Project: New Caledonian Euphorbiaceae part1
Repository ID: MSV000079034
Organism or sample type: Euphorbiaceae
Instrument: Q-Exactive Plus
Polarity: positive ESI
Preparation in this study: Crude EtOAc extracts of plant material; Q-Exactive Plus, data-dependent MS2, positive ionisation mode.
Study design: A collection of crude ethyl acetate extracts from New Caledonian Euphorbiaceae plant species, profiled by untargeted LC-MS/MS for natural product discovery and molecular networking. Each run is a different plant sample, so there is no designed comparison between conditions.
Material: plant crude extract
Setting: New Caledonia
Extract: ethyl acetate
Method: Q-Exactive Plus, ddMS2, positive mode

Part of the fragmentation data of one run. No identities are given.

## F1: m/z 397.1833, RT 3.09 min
65.071   1
65.075   4
96.081   1
114.091   10
245.063   34
337.159   1
397.182   100

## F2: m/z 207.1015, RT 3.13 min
105.070   5
115.964   5
119.086   4
147.116   4
149.096   5
161.096   33
184.969   11
189.091   100
190.094   6
207.101   17

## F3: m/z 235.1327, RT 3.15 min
67.055   9
81.070   9
93.070   8
107.086   10
119.049   13
119.085   11
123.044   100
147.080   9
161.132   9
175.075   15

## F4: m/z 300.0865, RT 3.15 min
270.039   100
271.042   6
285.063   81
286.066   7
300.086   52

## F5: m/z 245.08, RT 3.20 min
143.086   10
171.080   17
175.039   21
191.034   60
199.075   24
203.034   34
203.070   12
217.086   13
227.070   21
245.080   100

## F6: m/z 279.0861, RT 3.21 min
149.023   43
218.057   15
219.064   15
233.080   24
236.068   42
246.052   86
249.039   57
251.091   31
264.062   100
279.089   37

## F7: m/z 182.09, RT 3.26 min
91.054   6
113.964   9
123.044   9
137.060   21
138.068   19
148.052   100
149.055   16
151.038   7
155.975   6
182.089   83

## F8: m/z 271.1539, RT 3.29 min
57.071   9
68.998   6
81.070   6
83.049   7
85.102   12
113.096   7
141.054   74
153.055   6
235.132   11
271.154   100

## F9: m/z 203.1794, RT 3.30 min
81.070   26
95.086   48
105.070   62
107.085   24
109.101   43
119.086   54
133.101   55
147.117   100
161.132   29
203.179   89

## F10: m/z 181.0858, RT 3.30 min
93.070   5
107.049   4
116.972   5
121.064   5
121.101   7
137.060   5
148.052   21
171.065   5
174.985   4
181.086   100

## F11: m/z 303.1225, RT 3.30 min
121.101   4
147.044   100
148.047   5
151.039   9
151.075   30
153.018   35
163.039   4
177.054   49
179.034   6
179.070   10

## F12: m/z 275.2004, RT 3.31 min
81.070   44
91.054   37
93.070   33
105.070   81
107.086   41
119.086   66
133.101   100
145.101   39
147.117   71
275.200   84

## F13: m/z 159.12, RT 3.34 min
55.935   87
88.969   15
90.948   20
107.951   17
117.960   21
128.951   100
135.945   52
146.961   35
153.956   21
159.117   27

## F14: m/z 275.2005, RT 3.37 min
81.070   48
91.055   50
93.070   38
95.086   42
105.070   78
119.086   76
133.101   100
145.101   37
147.117   84
275.200   95

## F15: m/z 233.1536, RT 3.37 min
123.080   45
131.085   25
133.101   34
137.096   22
145.101   23
173.132   84
175.111   87
191.143   100
197.132   28
233.153   27

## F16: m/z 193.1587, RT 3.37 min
69.071   24
95.086   28
107.086   45
109.101   26
119.086   27
133.101   50
135.117   100
137.096   23
175.148   68
193.159   72

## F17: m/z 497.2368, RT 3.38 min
64.919   38
71.895   6
114.091   13
126.112   6
245.063   96
299.713   6
412.941   6
437.213   100
438.218   10
497.235   33

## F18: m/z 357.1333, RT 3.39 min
161.059   60
191.070   8
205.085   13
237.090   13
265.085   100
266.090   11
279.101   14
297.112   61
307.096   20
325.106   41

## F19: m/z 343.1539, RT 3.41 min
161.060   100
163.075   18
175.075   48
181.049   37
233.096   20
261.090   23
265.086   64
293.117   35
297.113   23
311.127   59

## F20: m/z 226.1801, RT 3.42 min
69.070   37
81.070   67
83.086   70
95.086   65
97.101   49
107.086   51
121.101   36
163.148   57
180.174   100
226.180   33

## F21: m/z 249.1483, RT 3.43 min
79.055   8
81.070   12
107.086   14
109.065   8
111.044   8
119.049   18
135.080   4
137.060   100
138.063   4
151.075   4

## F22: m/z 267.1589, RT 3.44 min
81.070   7
95.086   6
107.086   11
111.044   11
137.060   100
169.101   10
183.117   7
185.133   8
203.143   7
211.148   10

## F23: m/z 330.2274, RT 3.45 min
81.070   3
93.070   3
270.051   11
273.039   19
281.044   36
297.040   15
298.047   76
301.034   25
315.049   86
316.058   100

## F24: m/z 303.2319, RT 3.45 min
81.070   26
105.070   32
107.086   53
109.065   53
119.086   100
145.101   42
159.116   31
181.122   55
187.148   35
201.164   57

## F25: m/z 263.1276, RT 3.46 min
128.062   4
143.085   37
171.080   45
175.075   100
176.079   7
177.090   12
203.106   18

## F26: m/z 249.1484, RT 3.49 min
79.055   7
81.070   17
107.086   15
109.065   10
111.044   7
119.049   37
119.085   7
137.059   100
226.953   6
249.148   7

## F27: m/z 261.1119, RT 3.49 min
108.057   4
123.044   6
128.062   4
158.072   22
173.096   12
191.070   10
201.091   100
202.094   7
233.081   7
261.108   8

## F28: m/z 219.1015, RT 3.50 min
64.003   42
131.085   42
141.070   21
159.080   32
159.117   23
174.067   45
189.091   100
201.091   33
201.163   21
219.101   51

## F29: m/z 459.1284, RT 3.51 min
132.057   42
160.052   20
161.059   100
181.085   23
192.078   62
205.049   35
207.028   20
209.081   31
245.044   52
367.080   38

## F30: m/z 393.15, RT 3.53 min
149.023   23
150.026   12
189.051   13
247.094   4
261.073   8
275.088   3
276.096   100
277.101   8
393.149   14

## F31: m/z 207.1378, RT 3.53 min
109.065   100
111.080   78
115.964   52
123.080   56
147.116   62
149.096   50
161.132   56
184.969   60
189.127   55
207.138   69

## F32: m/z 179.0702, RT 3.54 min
105.070   6
133.065   44
151.075   7
161.059   100
162.063   5
179.070   29

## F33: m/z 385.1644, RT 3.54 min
137.059   38
161.059   92
163.075   34
233.096   33
261.091   36
265.086   61
265.121   28
278.093   24
293.116   58
297.112   100

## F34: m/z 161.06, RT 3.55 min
91.054   4
104.062   5
105.070   89
115.054   6
119.086   12
119.957   6
132.057   4
133.065   100
133.101   10
161.059   42

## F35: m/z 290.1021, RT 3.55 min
227.058   7
229.073   6
242.044   4
244.060   4
246.075   4
257.068   100
258.072   7
260.055   6
275.078   13
290.102   89

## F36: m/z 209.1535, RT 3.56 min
83.050   20
107.086   26
121.101   25
133.101   18
135.117   100
151.112   17
153.091   19
163.148   17
191.143   17
203.938   19

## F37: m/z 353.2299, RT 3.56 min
81.070   7
95.086   5
97.954   4
175.074   5
296.835   4
323.124   5
335.207   10
353.229   100

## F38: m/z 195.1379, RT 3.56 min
67.055   51
79.055   29
81.070   100
91.055   28
93.070   60
95.086   46
107.086   45
133.101   45
135.117   98
195.137   28

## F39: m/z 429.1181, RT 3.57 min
131.049   100
147.044   17
161.059   18
162.067   70
163.075   18
179.070   44
205.049   54
207.029   27
245.044   39
337.070   42

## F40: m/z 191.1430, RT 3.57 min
69.034   17
107.086   43
121.101   26
131.086   16
133.101   31
135.080   13
135.117   17
149.133   15
173.132   30
191.143   100

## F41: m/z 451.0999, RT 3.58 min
63.968   56
131.049   30
163.076   14
185.057   56
186.062   4
229.011   100
230.015   6
391.211   5
451.101   42

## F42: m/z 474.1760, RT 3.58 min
131.049   55
161.060   30
162.067   93
163.075   25
179.070   32
205.049   41
207.028   16
245.044   25
337.071   100
369.096   13

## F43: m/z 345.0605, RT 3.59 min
285.039   13
301.034   4
312.026   4
313.034   100
314.039   12
315.013   12
329.029   8
330.037   93
331.040   7
345.060   73

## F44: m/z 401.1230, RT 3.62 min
133.028   6
133.065   10
147.044   8
161.059   9
165.055   13
179.070   10
193.086   9
194.094   100
195.098   6
223.060   8

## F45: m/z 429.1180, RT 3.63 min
131.049   78
145.065   23
147.044   18
161.060   21
162.067   100
179.070   28
205.050   33
207.028   28
245.045   24
337.070   54

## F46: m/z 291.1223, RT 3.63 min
159.080   20
170.072   18
171.080   13
187.075   27
189.091   12
204.078   12
216.078   26
231.101   68
249.112   100
291.123   36

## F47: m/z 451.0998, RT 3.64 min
63.966   100
87.966   6
152.965   7
185.057   11
229.010   35
239.201   6
276.081   6
368.701   6
451.103   9

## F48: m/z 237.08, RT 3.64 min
55.935   17
81.070   5
169.933   7
183.912   21
191.070   100
192.073   6
201.922   12
203.938   5
213.922   27
219.065   6

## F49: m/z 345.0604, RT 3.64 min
285.039   12
301.034   4
313.034   100
314.038   12
315.013   11
329.028   6
330.036   90
331.040   6
345.060   66

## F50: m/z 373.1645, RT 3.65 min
137.060   100
151.075   64
157.065   26
189.091   44
221.060   23
221.096   23
253.086   31
253.122   49
267.102   24
285.112   35

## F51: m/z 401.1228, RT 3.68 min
133.065   9
147.044   5
161.059   9
163.075   6
165.054   10
179.070   10
193.086   13
194.093   100
207.029   18
221.043   16

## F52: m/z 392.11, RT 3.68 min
149.023   46
333.060   36
358.068   45
359.072   25
361.055   100
362.058   36
375.070   60
376.077   73
377.081   24
392.105   37

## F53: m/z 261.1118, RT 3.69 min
141.070   10
157.064   6
159.081   13
169.064   8
174.067   7
186.068   17
189.091   40
201.091   100
202.094   7
219.101   56

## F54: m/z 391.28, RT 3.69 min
149.023   23
330.073   9
333.060   33
343.045   19
358.068   53
359.073   13
361.055   100
362.059   11
375.071   66
376.078   67

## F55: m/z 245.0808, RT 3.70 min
147.044   30
175.039   35
189.055   7
189.091   11
191.034   43
203.034   42
203.070   17
217.050   8
217.086   14
245.081   100

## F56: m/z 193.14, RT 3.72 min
72.045   4
100.076   8
119.049   100
120.052   15
193.141   11

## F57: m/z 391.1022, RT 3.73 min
57.070   12
71.086   12
149.023   100
333.060   15
343.045   8
358.067   27
361.055   45
375.070   32
376.078   32
391.101   44

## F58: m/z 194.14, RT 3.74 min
72.045   4
100.076   6
101.079   5
119.049   52
120.052   100
121.055   8

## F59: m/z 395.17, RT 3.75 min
98.097   100
182.154   13
311.117   56
395.175   4

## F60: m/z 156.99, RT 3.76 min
53.940   6
74.938   28
78.997   6
92.948   11
97.008   14
106.992   33
115.964   100
125.003   47
126.956   9
133.975   19

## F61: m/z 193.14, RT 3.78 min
72.045   4
100.076   8
119.049   100
120.052   15
193.141   11

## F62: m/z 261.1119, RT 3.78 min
131.085   6
141.070   9
159.080   11
169.065   9
174.067   10
186.067   16
189.091   45
201.091   100
219.101   63
261.110   8

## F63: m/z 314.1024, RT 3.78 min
284.055   100
285.058   8
299.078   48
300.081   4
314.102   47

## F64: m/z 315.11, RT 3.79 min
284.055   100
285.058   31
299.078   42
300.082   16

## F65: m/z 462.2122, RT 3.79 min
137.060   16
151.075   7
163.075   7
189.091   5
201.091   70
202.094   6
219.101   34
261.112   100
262.116   8

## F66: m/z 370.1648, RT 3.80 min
69.071   9
272.055   57
286.071   24
287.078   100
288.082   6
302.102   96
303.104   6

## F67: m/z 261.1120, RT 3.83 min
141.070   8
159.080   9
169.065   8
174.067   9
175.075   15
186.067   11
189.091   40
201.091   100
217.086   12
219.101   57

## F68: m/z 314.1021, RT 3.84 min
284.055   100
285.058   6
299.078   48
314.102   46

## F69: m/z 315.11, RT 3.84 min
284.055   100
285.058   32
299.078   43
300.082   15
315.105   16

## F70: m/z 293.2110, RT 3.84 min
55.055   23
67.055   24
81.070   34
93.070   24
95.050   100
95.086   25
107.086   22
149.096   27
163.112   46
293.210   66

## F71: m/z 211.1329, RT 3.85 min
55.055   26
67.055   24
81.034   100
81.070   33
83.050   44
83.086   35
91.055   28
95.049   36
105.070   22
119.086   23

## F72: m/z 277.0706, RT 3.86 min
188.047   6
216.041   42
219.028   15
229.013   9
233.044   9
244.036   11
247.023   32
262.047   100
263.050   6
277.070   73

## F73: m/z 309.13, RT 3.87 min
81.070   3
278.081   62
279.084   15
290.117   4
293.105   17
294.108   6
309.131   100

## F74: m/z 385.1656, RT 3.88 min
137.060   36
161.060   78
163.075   26
233.096   36
261.091   32
265.086   64
265.121   28
267.067   25
293.117   61
297.112   100

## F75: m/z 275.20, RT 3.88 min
81.070   39
91.055   45
93.070   34
105.070   76
107.086   32
119.086   69
133.101   100
147.117   71
233.044   35
275.200   99

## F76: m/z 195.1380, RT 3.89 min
67.055   64
79.055   38
81.034   66
81.070   100
91.055   36
93.070   76
95.086   58
107.086   47
133.101   40
135.117   70

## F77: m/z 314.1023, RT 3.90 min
65.012   4
284.055   100
285.058   8
299.078   86
300.082   6
314.102   53

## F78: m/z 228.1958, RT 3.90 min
55.055   20
67.055   40
69.070   20
81.070   45
83.086   45
95.086   100
109.101   63
175.148   21
186.055   24
212.065   37

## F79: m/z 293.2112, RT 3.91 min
63.979   50
67.055   49
81.070   78
93.070   64
95.049   100
95.086   76
107.086   65
151.111   88
275.200   50
293.210   95

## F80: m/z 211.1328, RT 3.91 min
55.055   27
67.055   26
79.055   24
81.034   100
81.070   41
83.050   53
83.086   40
91.055   24
95.049   40
105.070   25

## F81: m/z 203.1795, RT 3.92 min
81.070   31
95.086   59
105.070   40
107.086   39
109.101   46
119.086   60
133.101   39
147.117   59
161.132   25
203.179   100

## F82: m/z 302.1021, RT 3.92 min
91.054   6
272.055   100
273.058   6
286.072   6
287.078   81
288.083   6
302.102   31

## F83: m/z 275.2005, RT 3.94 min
81.070   49
91.055   53
93.070   39
105.070   88
107.086   40
119.086   85
133.101   100
145.101   37
147.117   71
275.200   89

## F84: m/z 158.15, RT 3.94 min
55.935   53
97.008   32
102.092   37
106.992   84
117.960   18
125.002   100
128.951   63
135.945   31
146.961   19
158.154   77

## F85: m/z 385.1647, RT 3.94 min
137.060   45
161.059   91
163.075   27
233.096   34
261.091   29
265.086   74
265.122   28
278.094   22
293.117   60
297.112   100

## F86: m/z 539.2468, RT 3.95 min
50.007   4
107.086   4
243.047   5
245.063   5
275.162   15
419.204   91
420.209   5
479.225   100
480.225   7
539.243   34

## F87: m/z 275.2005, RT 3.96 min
81.070   69
91.055   56
93.070   57
95.086   49
105.070   95
107.086   48
119.086   94
133.101   100
147.117   68
275.200   73

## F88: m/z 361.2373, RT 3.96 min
101.060   31
111.081   31
133.101   29
135.080   51
137.096   39
147.117   29
149.096   100
175.148   44
199.148   64
217.158   27

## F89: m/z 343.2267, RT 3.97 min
135.080   100
149.096   19
173.096   16
175.111   37
181.050   19
187.111   25
199.148   21
201.127   25
203.143   15
229.159   20

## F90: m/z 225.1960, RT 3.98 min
55.055   3
61.040   9
83.086   13
100.112   88
143.118   17
225.196   100

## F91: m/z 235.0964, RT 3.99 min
202.062   21
220.073   100
221.076   6
235.096   100

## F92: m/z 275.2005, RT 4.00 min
67.055   31
81.070   48
91.054   46
93.070   33
95.086   34
105.070   72
119.085   77
133.101   100
147.116   68
275.200   80

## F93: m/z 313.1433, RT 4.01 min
60.045   4
67.055   5
81.070   6
105.034   22
107.086   4
267.137   100
268.141   6
284.054   20
295.132   63
299.079   13

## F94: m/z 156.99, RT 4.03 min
53.940   6
74.938   31
78.997   6
92.948   10
97.008   12
106.992   32
115.964   100
125.002   41
126.955   7
133.975   19

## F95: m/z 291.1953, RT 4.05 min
67.055   46
79.055   48
81.070   67
107.086   48
109.065   46
119.086   76
135.080   90
145.101   61
147.080   56
291.195   100

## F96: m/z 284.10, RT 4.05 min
239.069   8
240.073   2
268.073   59
269.076   17
284.099   100

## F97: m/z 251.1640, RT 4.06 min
55.055   47
81.070   42
95.086   100
107.086   57
109.101   47
111.044   96
121.101   41
177.164   50
187.148   49
205.158   68

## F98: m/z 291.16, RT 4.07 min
67.055   77
81.070   98
93.070   70
105.070   61
107.086   60
119.086   97
135.081   93
145.101   68
147.080   60
291.157   100

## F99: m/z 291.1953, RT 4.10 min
57.034   25
67.055   29
81.070   31
93.070   28
95.086   35
109.101   31
119.086   29
135.080   37
145.101   27
291.195   100

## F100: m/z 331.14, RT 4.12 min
300.086   100
301.090   33
315.110   10
316.113   4
331.136   4
